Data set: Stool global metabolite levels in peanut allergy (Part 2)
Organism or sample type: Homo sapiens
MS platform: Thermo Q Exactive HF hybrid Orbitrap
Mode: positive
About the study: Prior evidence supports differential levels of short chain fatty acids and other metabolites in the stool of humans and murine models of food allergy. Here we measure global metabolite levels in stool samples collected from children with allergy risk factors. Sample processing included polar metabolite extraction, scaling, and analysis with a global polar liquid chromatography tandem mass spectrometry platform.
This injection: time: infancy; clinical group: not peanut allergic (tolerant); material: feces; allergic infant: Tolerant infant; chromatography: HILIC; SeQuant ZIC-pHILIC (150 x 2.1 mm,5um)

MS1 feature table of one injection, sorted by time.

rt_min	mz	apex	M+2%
7.34	431.2191	5.1e5	-
7.34	237.1242	2.7e5	-
7.34	253.1304	1.8e5	-
7.36	377.1934	4.8e5	-
7.36	139.0980	2.9e5	-
7.36	152.1285	2.2e5	-
7.36	183.0770	2.1e5	-
7.36	228.0854	2.0e5	-
7.36	373.2315	1.7e5	-
7.36	200.0924	1.6e5	-
7.36	256.1360	1.5e5	-
7.36	205.1191	1.5e5	-
7.36	282.1180	1.4e5	-
7.36	175.1233	1.1e5	-
7.36	217.0962	9.8e4	-
7.38	186.1128	6.0e5	-
7.38	377.1900	5.5e5	-
7.38	187.1079	5.3e5	-
7.38	149.1175	4.6e5	-
7.38	199.0718	3.2e5	-
7.38	136.9980	2.3e5	-
7.38	215.1394	2.3e5	-
7.38	111.0444	2.3e5	-
7.38	146.9808	2.2e5	-
7.38	139.0311	1.9e5	-
7.38	373.2350	1.8e5	-
7.38	86.0606	1.5e5	-
7.38	178.0866	1.4e5	-
7.38	81.0535	1.3e5	-
7.38	184.0608	1.2e5	-
7.38	121.0122	9.9e4	-
7.41	248.1502	4.8e5	-
7.41	240.1418	2.7e5	-
7.41	428.2069	2.2e5	-
7.41	171.0768	1.6e5	-
7.41	229.1007	1.5e5	-
7.41	271.1411	1.3e5	-
7.41	197.1020	1.1e5	-
7.44	148.0971	5.8e5	-
7.44	156.0772	3.3e5	-
7.44	136.9984	2.7e5	-
7.44	240.1438	2.4e5	-
7.44	429.2043	2.0e5	-
7.44	86.0609	1.2e5	-
7.44	282.1206	1.2e5	-
7.44	228.1303	1.1e5	-
7.44	127.0757	1.1e5	-
7.46	428.2023	2.9e5	-
7.46	263.1669	1.6e5	-
7.46	350.1619	1.6e5	-
7.46	209.1179	1.2e5	-
7.46	177.0957	1.1e5	-
7.46	184.0973	1.1e5	-
7.49	248.1483	4.9e5	-
7.49	245.1393	3.3e5	-
7.49	217.1191	3.1e5	-
7.49	268.1385	2.5e5	-
7.49	169.0863	2.1e5	-
7.49	404.1463	1.8e5	-
7.49	244.1278	1.6e5	-
7.49	181.1225	1.5e5	-
7.49	354.1533	1.4e5	-
7.49	271.1386	1.4e5	-
7.49	261.1465	1.2e5	-
7.49	360.2148	1.2e5	-
7.49	239.1363	1.1e5	-
7.49	257.1484	1.1e5	-
7.49	129.0661	1.0e5	-
7.49	378.1932	9.8e4	-
7.51	376.2310	5.9e5	-
7.51	174.0877	4.9e5	-
7.51	245.1372	3.1e5	-
7.51	162.0586	2.8e5	-
7.51	138.0264	2.5e5	-
7.51	146.9807	2.5e5	-
7.51	73.0291	2.3e5	-
7.51	268.1413	2.3e5	-
7.51	217.1554	1.9e5	-
7.51	166.1442	1.9e5	-
7.51	328.1584	1.7e5	-
7.51	154.0536	1.7e5	-
7.51	260.1480	1.6e5	-
7.51	174.0225	1.5e5	-
7.51	354.1497	1.5e5	-
7.51	830.3445	1.4e5	-
7.51	404.1513	1.3e5	-
7.51	257.1508	1.3e5	-
7.51	189.0947	1.2e5	-
7.51	201.1062	1.1e5	-
7.51	120.0197	1.1e5	-
7.54	376.2345	4.9e5	-
7.54	266.1221	3.9e5	-
7.54	270.1432	3.1e5	-
7.54	136.9974	2.8e5	-
7.54	221.0911	2.3e5	-
7.54	217.0975	2.2e5	-
7.54	259.2027	2.0e5	-
7.54	244.1303	1.9e5	-
7.54	194.0480	1.7e5	-
7.54	543.2761	1.6e5	-
